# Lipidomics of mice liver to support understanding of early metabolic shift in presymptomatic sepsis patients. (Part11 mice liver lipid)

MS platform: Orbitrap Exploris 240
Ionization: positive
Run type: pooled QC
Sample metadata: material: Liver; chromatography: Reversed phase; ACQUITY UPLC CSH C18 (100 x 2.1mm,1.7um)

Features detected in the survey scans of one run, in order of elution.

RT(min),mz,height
6.04,828.552,2.5e6
6.04,730.245,2.1e6
6.04,731.246,1.8e6
6.04,844.526,6.2e5
6.04,746.261,5.1e5
6.04,890.523,4.0e5
6.05,723.143,2.2e6
6.05,856.585,1.6e6
6.05,579.106,9.4e5
6.05,599.134,3.9e5
6.06,596.137,4.0e6
6.06,597.135,2.7e6
6.09,818.568,2.3e6
6.11,884.279,3.1e6
6.11,213.059,1.5e6
6.12,227.022,1.9e6
6.12,248.059,1.9e6
6.13,857.202,4.2e6
6.13,212.566,3.5e6
6.13,429.089,2.9e6
6.13,308.026,2.8e6
6.13,835.230,2.7e6
6.13,212.816,2.6e6
6.13,876.265,2.2e6
6.13,901.261,2.2e6
6.13,297.082,1.8e6
6.13,281.051,1.6e6
6.13,212.937,1.1e6
6.14,891.277,3.5e6
6.14,225.043,2.9e6
6.14,223.064,2.7e6
6.14,213.065,2.5e6
6.14,867.264,1.8e6
6.14,430.089,1.6e6
6.14,503.108,1.4e6
6.14,763.511,1.4e6
6.14,213.315,1.3e6
6.14,389.112,1.2e6
6.15,864.265,4.1e6
6.15,851.419,2.1e6
6.15,212.559,1.7e6
6.15,227.449,1.6e6
6.16,372.102,2.6e6
6.21,779.232,9.6e5
6.23,564.251,3.4e6
6.23,520.140,2.1e6
6.23,610.189,1.6e6
6.24,519.139,3.5e6
6.24,611.189,1.1e6
6.24,504.108,5.9e5
6.25,758.277,3.6e6
6.25,707.169,3.5e6
6.25,609.189,2.2e6
6.25,654.247,1.9e6
6.25,747.260,1.7e6
6.26,724.144,4.3e6
6.26,716.230,1.0e6
6.26,565.073,8.6e5
6.26,582.473,6.1e5
6.26,778.536,4.6e5
6.26,711.166,3.0e5
6.27,728.231,2.3e6
6.27,729.230,1.9e6
6.27,564.075,1.2e6
6.27,727.233,8.5e5
6.27,475.004,6.1e5
6.27,751.582,5.7e5
6.27,655.194,5.4e5
6.27,274.274,3.0e5
6.28,563.074,2.1e6
6.28,579.106,2.0e6
6.28,759.563,4.9e5
6.28,637.183,4.8e5
6.28,872.538,4.8e5
6.28,613.163,3.7e5
6.29,725.141,3.7e6
6.29,990.215,4.7e5
6.29,855.660,3.7e5
6.29,802.043,3.4e5
6.30,754.562,3.3e6
6.30,820.525,1.0e6
6.30,710.169,9.3e5
6.30,730.127,8.9e5
6.30,866.523,8.9e5
6.30,748.256,7.3e5
6.30,740.546,5.4e5
6.30,476.004,3.7e5
6.30,769.281,3.4e5
6.30,840.625,3.3e5
6.30,691.181,3.1e5
6.30,746.148,2.9e5
6.32,726.530,1.2e6
6.32,750.507,1.0e6
6.32,890.575,8.5e5
6.32,628.191,4.4e5
6.32,873.546,4.2e5
6.32,862.215,4.0e5
6.33,912.197,4.5e6
6.33,819.172,3.5e6
6.33,801.162,1.3e6
6.33,803.159,9.2e5
6.33,729.121,9.2e5
6.33,934.511,4.1e5
6.33,681.472,4.0e5
6.33,926.252,3.5e5
6.34,940.229,1.7e6
6.34,968.261,1.2e6
6.34,802.163,1.1e6
6.34,841.154,9.3e5
6.34,857.128,8.3e5
6.34,858.130,7.4e5
6.34,954.241,5.8e5
6.34,410.762,4.8e5
6.34,934.129,4.0e5
6.34,878.163,3.2e5
6.34,741.548,2.9e5
6.35,986.215,1.4e6
6.35,859.129,6.9e5
6.35,788.521,6.4e5
6.35,933.126,3.6e5
6.36,1014.246,6.4e5
6.37,714.507,3.4e6
6.37,648.254,3.8e5
6.37,1043.277,3.1e5
6.38,911.218,3.1e5
6.41,654.247,1.8e6
6.41,804.263,3.5e5
6.42,522.151,1.0e6
6.42,647.145,3.1e5
6.44,788.232,8.5e5
6.44,789.233,7.2e5
6.44,743.174,3.3e5
6.45,760.201,3.9e6
6.45,744.175,3.2e5
6.46,524.148,3.2e5
6.48,892.257,1.3e6
6.48,593.158,1.1e6
6.48,774.251,3.3e5
6.48,815.543,3.0e5
6.49,727.140,1.8e6
6.49,670.240,7.6e5
6.49,594.158,7.4e5
6.49,446.121,4.6e5
6.49,804.161,4.5e5
6.49,555.177,4.2e5
6.50,786.504,5.0e5
6.51,769.140,1.7e6
6.51,684.203,1.1e6
6.52,832.584,4.3e6
6.52,564.075,3.4e6
6.52,716.229,2.2e6
6.52,475.003,1.9e6
6.52,655.195,1.5e6
6.52,746.218,8.4e5
6.52,791.121,6.1e5
6.52,359.029,4.7e5
6.52,775.150,4.0e5
6.52,751.177,3.3e5
6.53,652.146,3.9e6
6.53,653.145,2.7e6
6.53,565.073,2.7e6
6.53,612.163,2.1e6
6.53,203.086,1.2e6
6.53,703.151,1.1e6
6.53,704.149,8.4e5
6.53,418.996,3.9e5
6.53,227.451,3.9e5
6.53,596.222,3.6e5
6.53,438.379,2.9e5
6.53,400.985,2.9e5
6.54,770.141,8.8e5
6.54,771.138,7.9e5
6.54,523.098,6.9e5
6.54,727.234,6.3e5
6.54,845.120,5.8e5
6.57,778.535,1.5e6
6.57,742.560,7.1e5
6.57,798.528,5.3e5
6.58,738.507,3.7e6
6.58,759.589,1.8e6
6.58,570.548,1.1e6
6.58,814.538,4.8e5
6.58,774.252,3.1e5
6.59,940.228,1.5e6
6.59,968.259,1.1e6
6.59,882.601,6.1e5
6.60,776.522,2.4e6
6.60,752.521,1.3e6
6.60,917.197,4.1e5
6.60,820.585,3.8e5
6.60,824.542,3.7e5
6.61,790.537,2.7e6
6.61,788.523,5.7e5
6.61,954.243,5.3e5
6.62,769.557,4.4e5
6.62,401.738,3.2e5
6.62,766.574,3.2e5
6.63,370.355,1.6e6
6.63,834.572,9.1e5
6.63,858.601,6.9e5
